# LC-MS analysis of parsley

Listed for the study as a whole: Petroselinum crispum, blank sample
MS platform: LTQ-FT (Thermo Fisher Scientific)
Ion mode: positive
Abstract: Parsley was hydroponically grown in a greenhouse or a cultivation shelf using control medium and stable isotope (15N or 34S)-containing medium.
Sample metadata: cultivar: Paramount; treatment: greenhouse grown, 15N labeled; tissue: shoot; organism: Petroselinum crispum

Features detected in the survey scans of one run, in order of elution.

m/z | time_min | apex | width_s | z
509.222 | 36.75 | 3.4e4 | 27 | -
349.089 | 36.75 | 3.2e4 | 25 | -
444.209 | 36.75 | 2.6e4 | 24 | -
459.148 | 36.75 | 2.1e4 | 16 | -
346.080 | 36.75 | 1.7e4 | 19 | -
471.151 | 36.75 | 1.6e4 | 49 | -
725.313 | 36.75 | 1.6e4 | 24 | -
491.155 | 36.81 | 1.6e5 | 22 | 1
327.107 | 36.81 | 1.5e5 | 22 | 1
788.300 | 36.81 | 6.8e4 | 17 | -
653.208 | 36.81 | 6.4e4 | 17 | -
815.263 | 36.81 | 5.9e4 | 14 | -
309.097 | 36.81 | 5.1e4 | 22 | -
432.244 | 36.81 | 4.9e4 | 19 | -
571.235 | 36.81 | 4.8e4 | 14 | -
462.197 | 36.81 | 4.7e4 | 17 | -
165.054 | 36.81 | 3.9e4 | 25 | -
608.312 | 36.81 | 3.9e4 | 14 | -
206.081 | 36.81 | 3.2e4 | 17 | -
396.186 | 36.81 | 2.9e4 | 24 | -
549.255 | 36.81 | 1.8e4 | 42 | -
502.249 | 36.87 | 1.7e5 | 25 | 1
365.063 | 36.87 | 1.4e5 | 25 | 1
372.165 | 36.87 | 7.7e4 | 22 | -
828.347 | 36.87 | 7.4e4 | 21 | -
707.126 | 36.87 | 4.8e4 | 22 | -
1032.223 | 36.87 | 4.7e4 | 17 | -
319.175 | 36.87 | 2.6e4 | 30 | -
350.180 | 36.87 | 1.7e4 | 33 | -
487.199 | 36.92 | 1.1e5 | 17 | -
477.181 | 36.92 | 4.9e4 | 46 | -
478.176 | 36.92 | 4.3e4 | 17 | -
415.160 | 36.92 | 1.9e4 | 22 | -
500.238 | 36.92 | 1.8e4 | 21 | -
371.207 | 36.97 | 6.6e4 | 14 | -
347.170 | 36.97 | 5.6e4 | 13 | -
684.344 | 36.97 | 5.0e4 | 18 | -
382.208 | 36.97 | 2.3e4 | 29 | -
506.214 | 37.03 | 2.0e5 | 18 | 1
363.163 | 37.03 | 7.1e4 | 25 | -
312.165 | 37.03 | 4.2e4 | 18 | -
327.133 | 37.03 | 4.1e4 | 15 | -
424.255 | 37.03 | 4.0e4 | 22 | -
449.167 | 37.03 | 2.4e4 | 25 | -
773.212 | 37.10 | 6.3e4 | 22 | -
849.352 | 37.17 | 1.3e5 | 15 | -
859.212 | 37.17 | 1.2e5 | 15 | 1
516.225 | 37.17 | 6.3e4 | 15 | -
439.217 | 37.17 | 5.3e4 | 22 | -
380.191 | 37.17 | 3.1e4 | 22 | -
357.118 | 37.17 | 2.8e4 | 22 | -
339.200 | 37.17 | 1.6e4 | 32 | -
498.254 | 37.23 | 6.5e4 | 14 | -
727.206 | 37.23 | 6.0e4 | 14 | -
456.244 | 37.23 | 3.2e4 | 42 | -
349.185 | 37.23 | 2.2e4 | 23 | -
462.232 | 37.23 | 1.7e4 | 37 | -
536.198 | 37.28 | 5.1e4 | 40 | -
659.288 | 37.33 | 1.1e5 | 18 | -
452.213 | 37.33 | 9.7e4 | 26 | 1
465.233 | 37.33 | 6.6e4 | 18 | -
353.113 | 37.33 | 1.9e4 | 18 | -
595.034 | 37.33 | 1.6e4 | 15 | -
387.164 | 37.33 | 1.5e4 | 38 | -
550.213 | 37.41 | 1.6e5 | 22 | 1
533.186 | 37.41 | 1.2e5 | 22 | 1
666.391 | 37.41 | 5.7e4 | 15 | -
274.128 | 37.41 | 4.3e4 | 18 | -
377.144 | 37.41 | 4.1e4 | 22 | -
355.102 | 37.47 | 8.5e4 | 27 | -
478.229 | 37.47 | 6.4e4 | 23 | -
415.160 | 37.47 | 5.5e4 | 23 | -
471.125 | 37.47 | 4.6e4 | 26 | -
446.211 | 37.47 | 1.9e4 | 51 | -
444.186 | 37.53 | 1.1e5 | 19 | -
757.201 | 37.53 | 9.0e4 | 12 | -
912.405 | 37.53 | 5.5e4 | 30 | -
368.155 | 37.53 | 5.3e4 | 22 | -
445.264 | 37.53 | 4.7e4 | 16 | -
484.241 | 37.53 | 3.5e4 | 16 | -
351.128 | 37.53 | 3.4e4 | 19 | -
307.175 | 37.53 | 2.5e4 | 27 | -
697.161 | 37.60 | 1.9e5 | 19 | -
545.171 | 37.60 | 1.2e5 | 18 | -
283.154 | 37.60 | 8.1e4 | 47 | 1
409.151 | 37.60 | 2.5e4 | 30 | -
391.140 | 37.60 | 2.4e4 | 18 | -
566.210 | 37.60 | 2.3e4 | 27 | -
347.170 | 37.60 | 2.0e4 | 18 | -
439.217 | 37.67 | 9.0e4 | 18 | -
370.207 | 37.67 | 8.4e4 | 18 | -
942.454 | 37.67 | 6.3e4 | 29 | -
365.158 | 37.67 | 2.1e4 | 14 | -
496.235 | 37.67 | 2.1e4 | 36 | -
352.197 | 37.67 | 2.0e4 | 30 | -
343.175 | 37.73 | 1.2e5 | 21 | -
684.345 | 37.73 | 6.7e4 | 14 | -
327.201 | 37.73 | 5.8e4 | 18 | -
889.223 | 37.73 | 4.9e4 | 25 | -
364.197 | 37.73 | 4.4e4 | 21 | -
598.269 | 37.73 | 3.8e4 | 14 | -
501.162 | 37.73 | 3.5e4 | 48 | -
265.143 | 37.73 | 2.0e4 | 51 | -
524.235 | 37.73 | 1.9e4 | 44 | -
445.207 | 37.78 | 5.5e4 | 55 | -
389.217 | 37.83 | 1.9e5 | 18 | 1
608.331 | 37.83 | 1.6e5 | 14 | -
882.396 | 37.83 | 1.2e5 | 18 | 1
545.263 | 37.83 | 8.3e4 | 14 | -
485.222 | 37.83 | 5.1e4 | 15 | -
403.196 | 37.83 | 4.2e4 | 11 | -
404.101 | 37.83 | 1.6e4 | 14 | -
209.154 | 37.88 | 9.5e4 | 14 | -
527.252 | 37.88 | 8.5e4 | 14 | -
535.202 | 37.91 | 1.8e5 | 15 | -
295.102 | 37.91 | 1.4e5 | 24 | -
393.210 | 37.91 | 6.8e4 | 15 | -
406.243 | 37.91 | 5.0e4 | 18 | -
387.128 | 37.91 | 3.1e4 | 25 | -
1224.486 | 37.91 | 2.6e4 | 12 | -
503.243 | 37.91 | 2.3e4 | 12 | -
422.135 | 37.91 | 1.6e4 | 14 | -
858.224 | 37.96 | 1.5e5 | 8 | -
441.115 | 37.96 | 1.4e5 | 21 | 1
462.198 | 37.96 | 1.3e5 | 18 | -
667.245 | 37.96 | 1.2e5 | 15 | 1
673.270 | 37.96 | 9.9e4 | 15 | 1
448.218 | 37.96 | 9.4e4 | 18 | -
456.072 | 37.96 | 9.1e4 | 18 | -
552.229 | 37.96 | 8.4e4 | 15 | -
403.159 | 37.96 | 8.2e4 | 18 | -
427.144 | 37.96 | 7.9e4 | 15 | -
805.311 | 37.96 | 6.8e4 | 15 | -
374.144 | 37.96 | 5.3e4 | 22 | -
565.213 | 37.96 | 4.2e4 | 12 | -
631.195 | 37.96 | 3.8e4 | 11 | -
259.081 | 37.96 | 3.2e4 | 33 | -
430.120 | 37.96 | 3.2e4 | 15 | -
1381.174 | 37.96 | 2.6e4 | 36 | -
350.217 | 38.02 | 3.8e4 | 17 | -
827.301 | 38.02 | 3.0e4 | 15 | -
191.143 | 38.02 | 2.2e4 | 13 | -
717.256 | 38.08 | 1.1e5 | 10 | -
884.412 | 38.08 | 8.6e4 | 21 | 1
615.256 | 38.08 | 6.6e4 | 17 | -
434.202 | 38.08 | 6.5e4 | 19 | -
492.247 | 38.08 | 5.0e4 | 16 | -
597.277 | 38.08 | 4.1e4 | 19 | -
257.151 | 38.08 | 2.9e4 | 12 | -
465.233 | 38.13 | 1.5e5 | 26 | 1
821.340 | 38.13 | 1.4e5 | 15 | -
531.223 | 38.13 | 8.7e4 | 21 | -
462.256 | 38.13 | 5.7e4 | 17 | -
425.173 | 38.13 | 5.6e4 | 17 | -
625.177 | 38.13 | 3.8e4 | 26 | -
476.271 | 38.13 | 3.5e4 | 15 | -
270.191 | 38.13 | 3.0e4 | 13 | -
534.277 | 38.13 | 2.5e4 | 23 | -
400.218 | 38.13 | 2.5e4 | 12 | -
829.203 | 38.13 | 2.4e4 | 13 | -
488.214 | 38.13 | 1.6e4 | 26 | -
315.102 | 38.19 | 1.4e5 | 17 | 1
333.191 | 38.19 | 9.0e4 | 26 | -
354.176 | 38.19 | 8.2e4 | 22 | -
875.352 | 38.19 | 7.6e4 | 13 | -
453.191 | 38.19 | 2.7e4 | 10 | -
444.244 | 38.19 | 2.6e4 | 13 | -
319.139 | 38.19 | 2.2e4 | 16 | -
447.222 | 38.22 | 1.7e5 | 16 | -
315.180 | 38.22 | 8.8e4 | 16 | -
518.245 | 38.22 | 8.0e4 | 16 | -
797.341 | 38.22 | 7.5e4 | 13 | -
337.149 | 38.22 | 3.8e4 | 19 | -
523.208 | 38.22 | 2.9e4 | 13 | -
297.169 | 38.22 | 2.8e4 | 9 | -
366.212 | 38.22 | 2.8e4 | 30 | -
283.118 | 38.22 | 2.7e4 | 13 | -
503.191 | 38.22 | 2.7e4 | 23 | -
355.140 | 38.22 | 2.1e4 | 12 | -
509.223 | 38.22 | 1.8e4 | 37 | -
285.169 | 38.22 | 1.8e4 | 13 | -
578.247 | 38.26 | 1.0e5 | 16 | -
368.228 | 38.26 | 1.9e4 | 12 | -
207.138 | 38.26 | 1.7e4 | 10 | -
627.191 | 38.30 | 9.4e4 | 19 | -
573.277 | 38.30 | 5.4e4 | 9 | -
644.220 | 38.30 | 4.5e4 | 16 | -
922.483 | 38.30 | 4.0e4 | 10 | -
665.359 | 38.30 | 4.0e4 | 11 | -
808.362 | 38.30 | 3.2e4 | 17 | -
599.176 | 38.30 | 2.7e4 | 12 | -
478.192 | 38.34 | 1.9e5 | 19 | 1
454.228 | 38.34 | 9.3e4 | 17 | 1
528.192 | 38.34 | 9.2e4 | 22 | 1
425.093 | 38.34 | 7.1e4 | 26 | -
703.316 | 38.34 | 5.1e4 | 11 | -
710.418 | 38.34 | 3.4e4 | 11 | -
437.202 | 38.34 | 3.3e4 | 16 | -
481.169 | 38.34 | 2.9e4 | 26 | -
611.161 | 38.39 | 7.9e4 | 15 | -
367.197 | 38.39 | 4.0e4 | 18 | -
674.291 | 38.39 | 3.0e4 | 22 | -
411.183 | 38.39 | 3.0e4 | 32 | -
367.128 | 38.39 | 2.2e4 | 14 | -
456.210 | 38.45 | 7.1e4 | 14 | -
339.092 | 38.45 | 5.4e4 | 25 | -
542.245 | 38.45 | 3.2e4 | 53 | -
496.239 | 38.45 | 3.2e4 | 22 | -
461.198 | 38.45 | 2.7e4 | 15 | -
561.221 | 38.51 | 5.8e4 | 25 | -
670.233 | 38.51 | 4.8e4 | 18 | -
327.107 | 38.51 | 4.1e4 | 21 | -
351.123 | 38.51 | 3.8e4 | 15 | -
554.153 | 38.51 | 3.6e4 | 22 | -
277.146 | 38.51 | 2.8e4 | 15 | -
313.165 | 38.51 | 2.7e4 | 68 | -
400.218 | 38.51 | 2.1e4 | 18 | -
389.161 | 38.51 | 2.0e4 | 22 | -
498.249 | 38.51 | 1.7e4 | 18 | -
427.123 | 38.57 | 8.2e4 | 22 | -
407.188 | 38.57 | 5.3e4 | 22 | -
348.202 | 38.64 | 1.4e5 | 55 | -
417.176 | 38.64 | 9.2e4 | 19 | -
399.165 | 38.64 | 4.4e4 | 15 | -
462.161 | 38.64 | 4.3e4 | 22 | -
359.147 | 38.64 | 2.1e4 | 23 | -
554.245 | 38.70 | 4.2e4 | 26 | -
341.138 | 38.70 | 4.0e4 | 23 | -
198.185 | 38.70 | 1.9e4 | 103 | -
309.191 | 38.76 | 1.8e5 | 19 | 1
484.274 | 38.76 | 1.6e5 | 15 | -
209.154 | 38.76 | 1.4e5 | 19 | -
438.144 | 38.76 | 4.2e4 | 19 | -
701.266 | 38.76 | 3.7e4 | 15 | -
645.255 | 38.83 | 1.4e5 | 16 | -
389.217 | 38.83 | 1.1e5 | 37 | 1
404.227 | 38.83 | 1.1e5 | 21 | -
404.155 | 38.83 | 8.1e4 | 24 | -
349.204 | 38.83 | 2.7e4 | 55 | -
207.086 | 38.83 | 1.5e4 | 80 | -
547.297 | 38.89 | 1.3e5 | 17 | -
385.243 | 38.89 | 1.3e5 | 21 | -
382.207 | 38.89 | 1.1e5 | 21 | -
355.098 | 38.89 | 9.3e4 | 13 | -
549.124 | 38.89 | 7.7e4 | 21 | -
569.279 | 38.89 | 5.0e4 | 17 | -
365.181 | 38.89 | 4.6e4 | 17 | -
667.160 | 38.89 | 3.5e4 | 17 | -
466.229 | 38.89 | 3.5e4 | 25 | -
482.260 | 38.96 | 1.5e5 | 21 | -
595.166 | 38.96 | 1.4e5 | 21 | 1
284.170 | 38.96 | 7.6e4 | 21 | -
363.166 | 38.96 | 6.8e4 | 37 | -
450.197 | 38.96 | 5.7e4 | 37 | -
337.149 | 38.96 | 4.2e4 | 21 | -
456.243 | 38.96 | 3.6e4 | 30 | -
283.117 | 38.96 | 3.0e4 | 17 | -
489.196 | 38.96 | 1.9e4 | 44 | -
354.176 | 39.05 | 7.4e4 | 21 | -
451.123 | 39.05 | 5.0e4 | 21 | -
380.191 | 39.05 | 4.3e4 | 32 | -
570.220 | 39.05 | 3.3e4 | 22 | -
476.177 | 39.05 | 2.6e4 | 21 | -
364.196 | 39.05 | 2.2e4 | 30 | -
638.360 | 39.10 | 1.7e5 | 17 | -
463.140 | 39.10 | 1.6e5 | 17 | -
521.259 | 39.10 | 9.4e4 | 17 | -
309.136 | 39.10 | 6.7e4 | 17 | -
365.103 | 39.10 | 6.5e4 | 22 | -
566.208 | 39.10 | 4.6e4 | 22 | -
524.234 | 39.10 | 4.5e4 | 42 | -
291.126 | 39.10 | 3.8e4 | 17 | -
536.197 | 39.10 | 3.7e4 | 22 | -
501.164 | 39.10 | 3.1e4 | 17 | -
191.143 | 39.10 | 2.2e4 | 24 | -
453.210 | 39.18 | 1.8e5 | 17 | -
726.411 | 39.18 | 1.5e5 | 17 | -
460.311 | 39.18 | 1.3e5 | 17 | -
536.272 | 39.18 | 9.5e4 | 26 | 1
315.180 | 39.18 | 8.4e4 | 21 | -
561.218 | 39.18 | 7.2e4 | 17 | -
367.079 | 39.18 | 2.5e4 | 17 | -
565.246 | 39.18 | 1.7e4 | 17 | -
297.169 | 39.18 | 1.4e4 | 17 | -
523.223 | 39.18 | 1.4e4 | 17 | -
371.226 | 39.25 | 7.6e4 | 17 | -
416.214 | 39.25 | 3.9e4 | 17 | -
421.170 | 39.25 | 3.7e4 | 16 | -
409.184 | 39.25 | 3.5e4 | 29 | -
526.249 | 39.33 | 2.0e5 | 38 | 1
556.238 | 39.33 | 6.7e4 | 20 | -
622.276 | 39.33 | 6.0e4 | 16 | -
438.197 | 39.33 | 4.6e4 | 20 | -
430.227 | 39.33 | 4.4e4 | 16 | -
491.212 | 39.33 | 4.0e4 | 21 | -
507.211 | 39.33 | 2.7e4 | 46 | -
610.234 | 39.33 | 2.7e4 | 25 | -
374.144 | 39.33 | 2.5e4 | 14 | -
373.111 | 39.33 | 2.3e4 | 16 | -
356.447 | 39.33 | 1.6e4 | 14 | -
535.108 | 39.39 | 2.1e5 | 16 | 1
521.202 | 39.39 | 9.8e4 | 20 | -
714.187 | 39.39 | 6.1e4 | 11 | -
450.160 | 39.39 | 3.7e4 | 14 | -
243.122 | 39.39 | 2.1e4 | 16 | -
390.138 | 39.39 | 2.0e4 | 20 | -
422.202 | 39.45 | 5.6e4 | 20 | -
549.255 | 39.45 | 2.4e4 | 18 | -
404.228 | 39.48 | 2.1e5 | 19 | 1
859.214 | 39.48 | 1.6e5 | 16 | 1
813.209 | 39.48 | 7.9e4 | 16 | 1
425.158 | 39.48 | 6.5e4 | 19 | -
562.270 | 39.48 | 6.5e4 | 16 | 1
605.297 | 39.48 | 4.3e4 | 12 | -
790.422 | 39.52 | 1.7e5 | 16 | 1
786.412 | 39.52 | 9.3e4 | 16 | 1
519.243 | 39.52 | 8.8e4 | 16 | 1
442.264 | 39.52 | 8.7e4 | 16 | -
631.260 | 39.52 | 8.5e4 | 9 | 1
369.191 | 39.52 | 8.1e4 | 19 | -
613.251 | 39.52 | 7.5e4 | 16 | 1
648.287 | 39.52 | 5.9e4 | 12 | -
207.138 | 39.52 | 5.7e4 | 16 | -
225.149 | 39.52 | 5.7e4 | 16 | -
397.207 | 39.52 | 2.9e4 | 12 | -
555.336 | 39.52 | 2.3e4 | 24 | -
490.286 | 39.52 | 1.7e4 | 27 | -
383.191 | 39.52 | 1.2e4 | 17 | -
866.439 | 39.55 | 1.3e5 | 12 | 1
681.165 | 39.55 | 1.1e5 | 17 | 1
607.312 | 39.55 | 9.3e4 | 12 | -
339.092 | 39.55 | 8.7e4 | 44 | 1
435.162 | 39.55 | 7.1e4 | 16 | -
472.239 | 39.55 | 5.1e4 | 12 | 1
393.139 | 39.55 | 3.8e4 | 23 | -
321.081 | 39.55 | 2.5e4 | 45 | -
419.189 | 39.55 | 2.3e4 | 12 | -
445.207 | 39.59 | 8.8e4 | 20 | -
625.176 | 39.59 | 7.5e4 | 16 | -
485.193 | 39.59 | 5.7e4 | 27 | 1
547.211 | 39.59 | 4.2e4 | 15 | -
410.166 | 39.59 | 4.2e4 | 18 | -
481.164 | 39.59 | 3.8e4 | 40 | 1
431.153 | 39.59 | 2.7e4 | 17 | -
407.190 | 39.59 | 2.4e4 | 14 | -
494.188 | 39.59 | 2.0e4 | 17 | -
489.208 | 39.59 | 1.9e4 | 31 | -
605.208 | 39.59 | 1.5e4 | 20 | -
550.343 | 39.65 | 2.0e5 | 16 | 1
689.282 | 39.65 | 7.3e4 | 11 | -
465.231 | 39.65 | 6.3e4 | 16 | -
549.125 | 39.65 | 5.8e4 | 19 | -
565.118 | 39.65 | 5.1e4 | 14 | -
569.280 | 39.65 | 4.9e4 | 17 | -
309.191 | 39.65 | 4.1e4 | 19 | -
326.217 | 39.65 | 2.6e4 | 21 | -
366.213 | 39.65 | 2.3e4 | 37 | -
550.176 | 39.73 | 1.7e5 | 23 | 1
479.212 | 39.73 | 1.0e5 | 31 | -
379.176 | 39.73 | 8.6e4 | 18 | -
499.238 | 39.73 | 7.5e4 | 21 | 1
425.092 | 39.73 | 6.4e4 | 27 | -
516.266 | 39.73 | 3.1e4 | 25 | -
533.150 | 39.73 | 2.4e4 | 17 | -
436.219 | 39.73 | 1.8e4 | 18 | -
329.160 | 39.73 | 1.3e4 | 26 | -
395.150 | 39.78 | 2.0e5 | 18 | 1
496.239 | 39.78 | 8.4e4 | 35 | -
501.171 | 39.78 | 7.6e4 | 33 | -
478.228 | 39.78 | 7.3e4 | 25 | -
701.263 | 39.78 | 4.9e4 | 23 | -
498.253 | 39.78 | 1.9e4 | 29 | -
451.216 | 39.83 | 6.3e4 | 18 | -
452.214 | 39.83 | 4.3e4 | 23 | -
518.199 | 39.83 | 3.7e4 | 15 | -
314.217 | 39.90 | 2.0e5 | 19 | -
679.223 | 39.90 | 2.0e5 | 18 | 1
591.321 | 39.90 | 9.0e4 | 19 | -
714.260 | 39.90 | 8.0e4 | 18 | 1
536.180 | 39.90 | 6.4e4 | 19 | -
566.282 | 39.90 | 2.0e4 | 24 | -
629.278 | 39.97 | 1.4e5 | 16 | 1
352.160 | 39.97 | 1.4e5 | 18 | -
636.380 | 39.97 | 1.1e5 | 16 | 1
297.191 | 39.97 | 6.3e4 | 19 | -
752.313 | 39.97 | 3.1e4 | 18 | -
476.211 | 39.97 | 2.8e4 | 25 | -
450.199 | 39.97 | 1.6e4 | 18 | -
522.218 | 40.03 | 1.7e5 | 17 | 1
441.233 | 40.03 | 9.1e4 | 17 | 1
341.099 | 40.03 | 6.7e4 | 28 | -
233.165 | 40.03 | 2.4e4 | 14 | -
268.191 | 40.03 | 2.1e4 | 13 | -
451.123 | 40.03 | 2.1e4 | 45 | -
406.243 | 40.09 | 2.1e5 | 20 | 1
485.129 | 40.09 | 8.2e4 | 24 | 1
449.279 | 40.09 | 6.2e4 | 12 | -
565.119 | 40.09 | 6.0e4 | 17 | -
517.228 | 40.09 | 5.5e4 | 16 | -
431.154 | 40.09 | 4.7e4 | 16 | -
